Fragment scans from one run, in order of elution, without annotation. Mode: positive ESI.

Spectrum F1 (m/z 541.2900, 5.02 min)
#peak_mz  norm. int.
163.0555  3
195.0676  4
207.0379  1
209.1048  1
239.0943  14
241.2033  1
253.1614  1
271.1649  13
283.1302  3
285.1240  2
315.1664  19
315.7862  1
359.2466  1
433.3401  2
467.3595  1
477.2771  7
481.3979  1
483.3782  2
508.1379  2
509.3586  100
523.3500  3
524.2834  2

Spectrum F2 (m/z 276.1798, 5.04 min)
#peak_mz  norm. int.
99.1206  3
109.1123  3
111.0828  4
113.0854  4
115.0865  2
127.1497  6
143.1514  2
153.0920  3
155.1721  2
171.0520  11
183.2145  3
199.1453  3
204.1368  3
213.1761  5
216.1506  2
218.2105  2
230.2117  3
241.1699  24
244.1985  3
248.3120  4
258.2218  34
259.1221  100

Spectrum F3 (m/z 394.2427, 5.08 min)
#peak_mz  norm. int.
97.0382  11
99.0674  15
109.1078  5
111.0624  8
113.0769  6
123.0680  14
124.9977  9
127.0730  6
141.0377  7
153.1612  5
209.0643  8
292.3157  12
294.2146  5
297.0674  5
331.2425  11
336.2678  7
345.0860  5
358.3725  12
359.1624  22
362.2779  19
376.2647  100
377.2631  84

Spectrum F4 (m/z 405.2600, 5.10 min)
#peak_mz  norm. int.
123.1226  7
211.0957  8
251.2555  8
287.1963  5
292.2543  36
314.2732  5
329.2638  11
331.3313  7
333.0996  6
341.3013  14
342.3653  11
345.2363  13
346.3902  5
347.3310  30
359.3486  14
360.2104  48
361.3243  5
370.3484  13
373.2632  26
386.3833  10
387.3147  100
388.2357  32

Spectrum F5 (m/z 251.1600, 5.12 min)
#peak_mz  norm. int.
85.0664  3
113.0914  4
123.0788  29
149.1552  4
151.0864  40
167.0905  7
173.2150  3
175.0876  7
177.1911  4
181.1331  4
187.1708  9
191.1075  12
193.0939  8
195.0500  8
205.1211  11
207.1797  4
209.0943  20
215.1518  16
219.1274  5
221.1267  16
223.1374  5
233.1721  100

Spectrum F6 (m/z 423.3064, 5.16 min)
#peak_mz  norm. int.
213.1222  7
215.1456  7
251.1490  4
253.1584  4
265.1454  5
291.1323  7
293.1734  4
311.1995  4
329.1431  5
335.2722  7
347.1672  100
349.2138  8
363.2481  23
364.4129  7
365.2396  63
377.3709  7
387.3170  4
388.3025  5
391.3005  10
405.2274  45
406.2081  13
414.8124  5

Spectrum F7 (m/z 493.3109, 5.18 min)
#peak_mz  norm. int.
250.1514  70
251.1449  12
266.1324  100
267.1902  18
285.2301  25
325.2419  13
327.2625  12
359.3268  12
365.3202  16
399.3261  25
401.3134  13
405.2477  18
417.2592  28
419.2909  25
429.1746  14
433.2042  42
435.2780  94
461.3021  52
474.4093  14
475.2945  88
476.2759  33
484.7554  15

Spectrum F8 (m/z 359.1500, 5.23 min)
#peak_mz  norm. int.
81.0919  2
85.0358  2
91.0483  24
97.0081  12
105.0211  5
109.0457  4
123.0487  3
126.9976  24
128.9680  3
145.0081  18
195.0757  3
201.0087  5
219.0704  7
231.0335  9
237.1052  2
249.0430  34
251.0701  100
267.0326  50
270.2150  5
327.1155  3
341.1476  45
342.2079  4

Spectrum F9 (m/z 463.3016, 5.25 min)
#peak_mz  norm. int.
171.2003  8
215.1473  8
255.1603  11
256.2174  8
305.1591  9
331.2284  9
359.2738  10
369.2167  13
373.2715  7
376.2696  10
387.3493  25
389.3116  11
393.4049  7
403.3156  19
405.3912  68
427.2944  12
431.3167  33
433.3067  29
444.4144  11
445.3195  79
446.1900  100
454.3994  11

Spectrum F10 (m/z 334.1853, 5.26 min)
#peak_mz  norm. int.
97.0490  18
99.0335  9
101.0075  22
109.0482  10
111.0671  8
113.0322  19
114.9941  12
123.0546  12
141.0992  9
148.9539  15
167.0233  14
169.0354  17
171.0314  21
187.0952  11
251.1562  15
260.1802  11
267.1737  7
271.1460  8
299.1956  22
302.1633  8
316.1931  100
317.1392  90

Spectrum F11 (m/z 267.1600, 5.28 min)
#peak_mz  norm. int.
121.0761  4
123.0334  23
125.0755  4
127.0428  5
139.0627  5
151.0859  4
163.1454  4
164.9959  4
169.0386  36
191.0338  4
193.0526  6
203.1347  11
207.1086  12
209.0939  26
211.0840  5
221.1031  31
225.0305  8
231.1366  15
235.0712  9
239.1413  6
249.1183  100
250.0149  5

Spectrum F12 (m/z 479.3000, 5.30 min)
#peak_mz  norm. int.
297.3282  10
367.2783  10
385.1820  27
391.3727  7
403.3586  41
405.3102  10
417.3427  8
419.3456  29
420.4684  13
421.2983  46
432.4291  8
433.2904  10
434.2549  11
443.4299  18
444.4065  8
446.4500  10
447.2551  44
449.4931  8
460.4687  16
461.3672  100
462.3741  29
470.8639  10

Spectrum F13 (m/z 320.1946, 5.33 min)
#peak_mz  norm. int.
97.1059  11
99.0988  12
123.1041  6
125.1057  8
143.1722  6
157.1597  8
185.1201  6
195.1031  14
219.1826  6
227.0757  21
237.1408  49
245.1964  9
246.1409  18
249.1259  13
262.2109  6
267.2322  6
275.1131  6
285.2023  21
288.1653  7
301.2944  16
302.1993  100
303.1912  92

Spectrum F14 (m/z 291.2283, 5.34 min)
#peak_mz  norm. int.
115.0363  2
130.9771  2
204.1509  1
209.1016  11
218.1180  2
221.1034  100
222.0905  40
232.1744  2
233.2045  1
234.1301  2
246.2101  1
256.1486  2
257.1829  1
260.1456  2
274.1570  19
275.1052  7

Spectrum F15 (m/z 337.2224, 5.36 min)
#peak_mz  norm. int.
123.0443  4
137.1014  2
165.0899  2
169.0811  3
179.1296  2
193.1440  4
209.0822  2
235.1134  2
249.1508  4
261.1962  5
263.2404  3
265.2405  5
273.2410  2
277.1707  6
279.1320  6
291.1776  6
292.1983  33
301.1809  5
305.1656  25
319.1580  32
320.1774  100
320.8917  7

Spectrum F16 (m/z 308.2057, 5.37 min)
#peak_mz  norm. int.
99.0914  4
101.0594  7
106.8813  2
109.0644  3
122.0961  6
123.0798  3
137.0953  2
138.0928  3
140.1428  3
156.1380  2
162.1275  2
164.1065  18
169.0853  3
179.1062  3
180.1000  4
202.1584  16
244.1686  5
272.1628  3
276.1596  2
290.1741  100
290.2083  5
290.2357  4

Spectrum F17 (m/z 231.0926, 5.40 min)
#peak_mz  norm. int.
105.1195  7
124.0665  14
125.1478  6
135.1122  6
147.1484  5
149.0390  6
156.1267  4
157.1799  5
159.0791  7
161.1416  4
171.1429  6
173.1194  21
175.0285  48
185.0476  21
187.1819  9
189.0757  42
199.1404  13
201.0415  4
203.0461  78
212.1973  7
213.1158  100
214.1656  30

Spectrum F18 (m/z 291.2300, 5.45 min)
#peak_mz  norm. int.
123.0803  2
139.0723  3
151.0724  2
221.1504  100
259.0601  1
273.1478  1
273.1839  2
291.2285  87

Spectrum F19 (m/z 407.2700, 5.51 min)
#peak_mz  norm. int.
88.0891  34
123.0193  4
293.2001  7
303.2281  4
304.1707  100
305.1537  56
319.3554  5
320.2610  10
322.1775  5
333.2693  4
334.1911  16
347.2046  48
348.1444  7
349.2274  14
361.2101  8
362.1259  6
371.1359  8
372.2683  11
375.1829  19
388.4058  11
389.2640  60
390.2169  19

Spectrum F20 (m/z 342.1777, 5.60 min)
#peak_mz  norm. int.
91.0280  10
92.0283  8
110.9364  7
138.0374  8
225.0711  12
236.1848  8
247.1322  9
253.2527  6
254.1461  9
258.1280  9
265.2074  10
267.1438  7
268.1260  7
279.1570  9
282.1509  9
284.2062  9
297.1597  14
306.1993  9
307.1562  28
310.2383  24
324.2067  68
325.1471  100

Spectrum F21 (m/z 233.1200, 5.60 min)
#peak_mz  norm. int.
111.0440  9
135.0801  6
149.0593  18
151.0724  5
159.0802  4
161.0956  3
163.0739  2
173.0958  4
173.1321  3
175.0753  3
175.1115  3
177.0908  3
187.0724  3
187.1113  100
189.1266  3
191.1064  8
191.1427  4
205.0855  4
205.1218  18
215.1062  55
215.1433  4
233.1163  91

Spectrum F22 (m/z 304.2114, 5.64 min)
#peak_mz  norm. int.
113.0619  15
125.0837  9
169.0643  16
172.1630  7
211.1642  39
214.1838  8
215.9342  6
219.1702  5
221.0732  6
228.0944  8
230.1137  8
244.1735  8
246.1110  8
248.1759  6
251.2846  9
258.1723  16
268.2362  6
269.1313  12
272.0782  32
276.3324  7
286.1802  77
287.1775  100

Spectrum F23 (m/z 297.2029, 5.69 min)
#peak_mz  norm. int.
151.0633  6
165.0792  5
169.1601  5
181.0905  6
195.0692  12
196.0824  42
209.1516  6
219.0948  8
221.1892  13
222.2638  5
223.1451  8
227.0646  11
237.2063  32
237.8441  4
239.0837  9
251.2271  8
253.1448  11
261.2394  11
265.1483  95
267.1884  19
279.2203  100
280.2084  6

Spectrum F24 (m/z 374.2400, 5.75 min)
#peak_mz  norm. int.
123.0474  7
153.1283  4
167.1698  4
169.0837  6
255.2115  5
290.2278  6
291.2155  40
297.1202  11
299.1288  4
300.2440  8
310.6691  4
311.3815  10
314.3118  5
328.3638  5
329.3278  9
338.3264  5
339.2224  20
342.2023  12
355.3123  5
356.3041  50
357.2326  100
358.0799  5

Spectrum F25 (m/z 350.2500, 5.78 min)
#peak_mz  norm. int.
99.0816  4
183.1498  5
234.1421  4
250.1504  6
266.0561  22
276.2279  4
287.1970  17
290.0089  10
291.2006  4
292.2386  25
293.1557  7
304.1727  5
305.2633  5
308.2206  9
314.2840  5
315.2546  7
317.3018  4
318.2095  16
319.2140  5
322.2029  8
332.1635  100
333.1833  37

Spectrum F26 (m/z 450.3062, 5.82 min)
#peak_mz  norm. int.
99.0591  3
112.9988  3
123.1180  5
292.2554  7
374.2750  6
376.2625  4
377.2921  3
387.2280  7
388.2761  3
391.2893  29
392.2938  100
393.2694  3
404.4530  3
405.3866  4
414.4329  7
415.2850  11
418.2548  13
431.2774  4
432.3340  34
433.2640  19
441.2792  16
441.8890  11

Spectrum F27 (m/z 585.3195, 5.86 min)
#peak_mz  norm. int.
163.0497  4
177.0967  1
209.1158  1
239.1196  14
253.1510  1
271.2018  2
283.1440  6
285.1682  2
315.1967  22
359.2096  6
504.4333  2
521.3035  5
525.4546  2
551.5200  1
553.3682  100
554.3754  2
557.8443  1
567.4443  2
568.3493  1

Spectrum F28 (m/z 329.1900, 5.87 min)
#peak_mz  norm. int.
123.0530  12
137.1166  12
139.0499  12
167.1439  9
181.0777  12
183.1050  11
197.1352  13
213.0054  24
237.2058  9
241.1438  13
251.0757  14
252.9767  30
255.1576  44
256.1801  12
269.1676  43
271.1391  18
283.1194  12
293.2754  11
297.1484  44
299.1985  9
311.1738  100
312.1519  18

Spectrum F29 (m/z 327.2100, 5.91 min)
#peak_mz  norm. int.
123.0610  5
137.0506  3
169.0507  4
177.0713  3
181.1690  3
197.1603  4
211.0815  3
235.1889  3
239.1526  6
250.9884  11
253.1133  6
255.0722  3
267.1673  10
269.2035  4
271.1114  7
281.2000  5
283.1851  3
291.2643  5
295.1778  100
296.0538  3
309.1798  33
310.2368  4

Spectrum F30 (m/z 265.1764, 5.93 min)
#peak_mz  norm. int.
119.0400  4
123.0816  3
128.9895  3
136.9984  3
149.0862  4
161.1463  2
169.1363  2
189.1810  2
191.1143  3
195.0497  28
205.1742  5
207.1758  4
209.1779  4
219.1972  12
223.2055  4
229.2058  8
233.1207  100
233.7485  11
237.1198  3
246.2621  2
247.1367  54
248.0499  2

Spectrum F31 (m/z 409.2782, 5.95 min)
#peak_mz  norm. int.
123.1523  1
277.2121  3
292.2210  30
293.2061  24
293.9271  2
295.2126  1
332.3170  6
333.2982  8
335.2619  2
336.3057  1
349.2746  4
351.3316  3
360.3021  2
361.2682  5
362.3573  2
363.2827  1
364.3561  1
373.2827  1
377.2475  3
390.3135  2
391.3034  12
392.3105  100

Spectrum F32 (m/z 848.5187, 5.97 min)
#peak_mz  norm. int.
199.0952  12
243.1646  2
287.1326  2
331.1745  7
375.1874  5
419.3266  3
459.3256  4
503.3974  6
529.3647  3
547.2539  4
573.4597  5
591.3224  5
617.5020  3
635.5449  2
661.4604  8
679.4916  8
705.4985  4
723.5396  2
749.5168  18
767.4949  100
768.4116  2
831.6282  2

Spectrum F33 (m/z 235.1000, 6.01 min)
#peak_mz  norm. int.
113.0559  6
118.0894  1
119.0382  5
135.0232  2
139.0327  1
147.1002  2
149.0612  2
151.0950  1
161.1168  4
163.0791  3
165.1264  1
173.1410  1
175.1102  10
177.0778  5
179.1483  3
189.1131  12
191.1473  2
193.0821  23
199.1585  2
207.0935  11
216.1694  2
217.1303  100

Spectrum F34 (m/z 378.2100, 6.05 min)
#peak_mz  norm. int.
102.1274  2
140.1427  4
239.1972  5
249.1443  1
262.1179  2
265.2127  1
266.2080  2
277.1546  3
292.2010  46
294.1800  2
295.1856  1
304.2016  2
332.2318  6
360.2269  100

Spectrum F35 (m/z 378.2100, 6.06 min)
#peak_mz  norm. int.
97.0537  3
99.0602  4
111.0736  2
113.0513  3
115.0534  2
123.0902  2
157.1759  2
239.2348  7
248.2157  2
262.2712  2
266.2162  3
292.2325  100
301.2540  2
304.3183  2
320.3435  2
332.1937  3
342.2314  2
343.2134  3
346.2428  5
359.4364  2
360.2823  83
361.1710  22

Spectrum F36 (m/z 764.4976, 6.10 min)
#peak_mz  norm. int.
199.1313  26
225.1375  4
243.1093  4
313.1797  2
331.1626  13
357.3186  2
375.2440  5
401.2168  2
419.1903  3
463.3010  2
489.3846  2
507.3530  3
533.3928  3
551.4424  3
577.4159  7
579.5654  3
595.3890  7
621.4639  2
665.4486  10
682.0098  2
683.4717  100
684.3937  2

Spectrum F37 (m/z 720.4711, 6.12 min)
#peak_mz  norm. int.
199.0430  25
225.1478  3
243.1725  3
287.0975  2
313.2242  2
331.1847  11
357.2948  2
375.2949  6
419.3315  2
445.3508  2
463.3734  4
489.4029  1
507.3299  2
533.3314  6
551.3013  7
553.4370  1
577.4091  2
621.3996  10
638.3411  3
639.4131  100
702.4697  2
703.4265  1

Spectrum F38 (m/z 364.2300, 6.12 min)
#peak_mz  norm. int.
121.0882  2
123.0806  2
123.1164  3
138.0910  1
139.0719  3
140.1430  38
151.0722  3
164.1064  4
178.1220  2
235.1294  2
263.1753  5
272.1747  3
280.1645  4
281.1712  2
291.2426  1
292.2012  10
304.2030  3
317.2079  5
318.2096  2
328.2374  2
346.2015  6
346.2483  100

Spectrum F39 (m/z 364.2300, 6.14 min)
#peak_mz  norm. int.
88.1135  31
99.1293  3
123.1332  2
140.1180  4
157.0843  2
247.1806  2
248.1218  2
280.1561  6
287.2264  2
292.1950  7
304.2834  2
306.2370  4
317.2389  2
318.2230  3
320.3189  2
328.3086  2
329.2326  4
331.3357  2
332.2186  4
345.3981  4
346.2708  100
347.2092  14

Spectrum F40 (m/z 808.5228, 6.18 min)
#peak_mz  norm. int.
103.0387  3
109.1009  4
113.0595  1
117.0907  2
119.0851  1
133.0855  9
135.1164  1
137.0957  1
155.1059  1
163.1110  1
177.1118  2
181.1219  2
183.1374  3
199.1324  100
213.1480  21
225.1478  10
243.1586  3

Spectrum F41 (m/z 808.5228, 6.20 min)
#peak_mz  norm. int.
199.1116  28
225.1211  3
243.1228  4
331.1741  10
357.2570  2
375.1815  5
401.3121  2
419.2891  2
445.3187  2
463.3505  3
507.4151  2
533.4756  3
551.4797  3
577.3995  3
595.5466  3
621.5046  5
639.4276  7
665.5841  2
683.4904  2
709.4719  11
727.4768  100
728.3986  2

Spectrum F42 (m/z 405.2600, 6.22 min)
#peak_mz  norm. int.
139.0720  4
271.2672  5
291.2349  4
293.2229  5
303.2153  6
329.1801  17
342.2953  4
345.1074  22
346.2639  5
347.2266  22
358.2940  9
359.2902  12
360.1979  54
361.2896  6
363.3040  7
369.2596  12
370.3509  8
373.1980  42
375.2681  4
386.3716  12
387.2792  77
388.2278  100

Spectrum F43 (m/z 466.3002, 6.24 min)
#peak_mz  norm. int.
123.0168  2
292.1850  3
293.2248  2
378.3494  4
379.2686  4
390.2939  2
392.2814  8
393.3171  5
406.2683  4
407.1955  3
408.2854  17
409.2679  3
410.1184  5
417.3355  2
419.3270  13
420.2638  4
421.2685  3
431.0591  6
434.2964  5
447.4286  5
448.3185  39
449.2077  100

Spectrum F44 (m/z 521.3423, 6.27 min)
#peak_mz  norm. int.
123.0253  16
137.0770  6
157.0805  11
181.1719  32
215.0579  67
263.2028  11
295.2004  17
339.2220  50
409.2918  12
411.3163  8
427.3179  14
433.3381  6
445.2743  100
457.3752  8
461.2757  20
462.7222  9
463.3803  76
485.4240  6
489.3279  77
491.4036  11
503.3632  45
504.3702  24

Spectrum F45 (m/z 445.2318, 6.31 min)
#peak_mz  norm. int.
123.0410  52
139.0728  33
181.0830  37
195.0983  55
195.1376  54
197.0780  39
197.1133  40
221.1504  55
233.1498  78
239.1250  74
239.1604  32
245.1504  60
253.1398  41
255.1192  100
255.1554  32
269.1350  38
277.1761  48
295.1890  50
329.1570  68
341.0173  34
359.0289  55
413.1371  43

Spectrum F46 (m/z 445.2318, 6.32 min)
#peak_mz  norm. int.
239.1356  11
253.0987  6
255.0534  16
269.1348  8
295.1559  14
297.2509  6
313.2473  9
329.2304  18
341.1332  8
357.2833  9
369.2704  6
371.1865  9
385.2263  10
387.2332  9
407.2588  7
409.3602  6
413.2209  35
415.2872  15
426.4296  7
427.2907  30
428.2283  12
429.0946  100

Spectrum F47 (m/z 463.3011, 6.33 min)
#peak_mz  norm. int.
99.0838  10
123.0971  11
157.0626  27
333.3252  8
334.7061  12
353.2788  28
361.3279  8
369.2124  80
372.3585  14
376.3284  12
387.1286  78
400.3608  9
403.2936  24
405.2208  98
418.3636  9
427.4212  9
428.3914  17
431.3580  27
444.5282  12
445.3297  100
446.1949  93
454.6892  24

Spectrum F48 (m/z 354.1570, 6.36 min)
#peak_mz  norm. int.
121.1039  5
164.1443  7
211.1242  5
222.0944  14
236.1674  5
256.1367  6
271.0800  7
279.1938  6
280.1413  11
293.1599  7
294.2284  7
295.2240  7
296.1747  15
308.2241  5
309.1245  7
318.2643  14
319.2058  6
322.1561  13
335.2546  18
336.2273  100
337.1638  23
354.1531  66

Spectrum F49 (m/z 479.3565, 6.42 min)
#peak_mz  norm. int.
273.1737  6
292.2539  13
293.1484  3
375.2636  3
385.3349  3
388.3679  3
391.3256  8
392.2667  100
393.1952  6
403.2967  9
415.2846  6
419.2771  11
420.4354  4
421.2424  22
433.3793  5
434.2849  7
443.3603  5
444.2828  11
447.3082  16
460.4420  6
461.3581  34
462.3586  80

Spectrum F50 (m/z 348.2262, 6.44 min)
#peak_mz  norm. int.
99.0935  3
187.0157  2
246.1273  3
264.0870  17
265.1524  16
274.1676  6
276.1246  2
277.1629  22
278.2299  9
288.1944  2
290.1980  4
292.2648  12
293.1740  4
302.2027  2
306.2665  5
313.1685  8
315.3787  2
316.1885  6
320.1303  4
330.1826  70
331.1255  18
348.2213  100

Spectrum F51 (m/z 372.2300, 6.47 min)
#peak_mz  norm. int.
185.1613  1
250.2229  1
255.1823  2
256.3170  2
260.3066  1
270.2758  3
274.2334  1
288.1969  100
289.2369  7
298.2580  2
309.3120  3
312.3232  4
314.2240  2
323.2240  1
326.1818  1
327.2600  11
337.2581  5
340.2162  3
342.3211  2
354.2028  72
355.2200  49
356.2266  2

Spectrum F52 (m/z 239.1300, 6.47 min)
#peak_mz  norm. int.
121.1010  4
123.0801  7
127.0723  100
133.0856  3
149.0592  6
163.0723  8
163.1475  3
167.0701  5
179.1430  4
181.0841  4
193.0855  31
193.1219  7
194.1899  9
207.1011  16
209.0802  5
211.0963  5
220.1410  4
221.1165  14
221.1404  8
221.1583  4
222.1844  12
239.1270  36

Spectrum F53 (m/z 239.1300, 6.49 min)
#peak_mz  norm. int.
113.1294  3
114.9991  3
123.0541  6
127.0564  13
133.0305  7
139.0666  3
151.0956  3
161.0426  3
163.1097  17
165.1627  5
177.1123  3
179.0728  8
181.0470  9
183.1295  3
193.1582  13
195.0872  3
203.1312  12
207.1650  7
211.1002  9
220.1631  18
221.1174  100
222.1513  42

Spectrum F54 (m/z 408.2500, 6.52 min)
#peak_mz  norm. int.
143.1175  2
159.0675  2
207.1118  2
260.1510  53
276.1674  1
277.1580  2
286.1537  1
288.1695  3
291.1934  12
292.2011  58
306.1815  2
308.1961  22
318.1801  3
332.2322  20
336.1905  3
360.2269  11
361.2350  70
372.2264  5
374.2419  2
390.2359  3
391.2447  1
408.2474  100

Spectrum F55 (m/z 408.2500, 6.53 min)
#peak_mz  norm. int.
260.1533  1
292.1969  100
292.9879  3
305.1545  2
306.2282  2
308.1784  12
332.2271  25
332.8395  1
360.2069  13
361.2292  6
362.2222  2
363.2090  1
372.2141  1
373.2302  2
374.2168  1
389.3059  1
390.2378  7
391.2285  5

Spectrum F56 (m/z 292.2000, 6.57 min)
#peak_mz  norm. int.
122.0959  1
123.0799  1
123.1161  1
125.0707  1
126.0546  2
149.0590  1
149.0955  1
163.1110  1
164.1064  10
204.1369  1
207.1367  1
208.1442  2
209.1279  17
218.1281  8
218.1518  1
221.1506  1
233.1160  1
246.1842  1
256.1684  1
274.1332  1
274.1788  32
292.2021  100

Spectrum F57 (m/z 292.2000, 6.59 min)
#peak_mz  norm. int.
164.1171  14
170.2092  4
178.1871  3
204.2027  3
208.0752  4
209.1826  9
216.2079  3
220.1679  3
221.2433  3
222.2580  3
233.1358  9
234.2411  7
235.1804  3
236.1840  7
246.2468  7
248.2279  3
250.2379  4
256.2563  5
257.2000  6
260.3284  7
274.2096  100
275.1884  30

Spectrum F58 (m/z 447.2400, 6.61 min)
#peak_mz  norm. int.
171.1245  14
181.0717  12
289.1297  55
309.3220  13
345.2838  12
359.3784  14
360.2976  14
371.2315  12
373.2666  10
376.3199  15
387.2425  38
388.2376  51
389.2593  33
399.2527  12
400.2964  23
402.3390  36
411.3212  13
415.2053  60
428.3946  14
429.2718  97
430.2274  38
431.1239  100

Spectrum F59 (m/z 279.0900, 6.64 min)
#peak_mz  norm. int.
109.1411  5
123.0194  5
149.0222  10
164.1489  4
165.1190  5
179.1105  4
181.1761  3
191.1916  3
193.0478  6
201.1967  6
203.1666  4
205.0891  18
219.1162  7
221.1284  16
233.1283  11
235.1069  3
237.2401  5
243.1758  19
247.1134  9
251.1708  4
260.2212  9
261.1748  100

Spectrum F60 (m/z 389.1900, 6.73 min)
#peak_mz  norm. int.
105.0490  100
106.0506  64
107.0566  12
119.0693  7
127.0172  17
127.9904  8
128.9926  6
263.1285  6
264.1413  8
265.1983  16
266.1169  7
267.1346  8
281.0958  13
282.1249  25
283.1397  44
288.2939  8
329.1982  8
333.2110  69
357.2729  10
370.2621  11
371.2487  34
372.2299  12

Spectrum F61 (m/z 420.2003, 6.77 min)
#peak_mz  norm. int.
99.1134  7
123.0443  6
141.0128  5
157.1367  8
220.1460  15
283.0934  12
292.2211  38
318.3078  9
336.3187  9
360.2889  11
361.3181  6
362.3256  10
369.2505  6
371.2878  5
374.3140  14
375.3481  17
376.3314  5
385.3066  16
388.2893  26
401.3631  15
402.3127  76
403.2215  100

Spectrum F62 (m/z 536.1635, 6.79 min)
#peak_mz  norm. int.
147.0653  4
149.0445  53
163.0722  3
167.0549  13
195.0982  14
221.0836  12
223.0628  10
225.0423  4
233.1501  6
239.0941  6
271.1506  3
277.1760  9
281.0503  67
299.0608  100
309.2025  34
310.2055  9
326.9653  4
341.0167  9
344.9754  20
359.0276  14
415.0352  46
503.1058  3

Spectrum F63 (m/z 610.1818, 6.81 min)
#peak_mz  norm. int.
91.0576  1
147.0650  4
149.0444  46
167.0548  12
221.0835  52
225.0420  8
239.0940  30
266.9979  16
268.9776  4
281.0502  32
283.0287  2
285.0085  93
299.0606  45
326.9651  3
339.0374  3
344.9752  15
355.0686  100
359.0277  4
373.0784  2
400.9835  28
415.0352  9
418.9938  17

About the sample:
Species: Homo sapiens
MS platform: LTQ Orbitrap Velos
Time: 0 h
Treatment: mock infection (control)
Material: primary lung fibroblasts
Method: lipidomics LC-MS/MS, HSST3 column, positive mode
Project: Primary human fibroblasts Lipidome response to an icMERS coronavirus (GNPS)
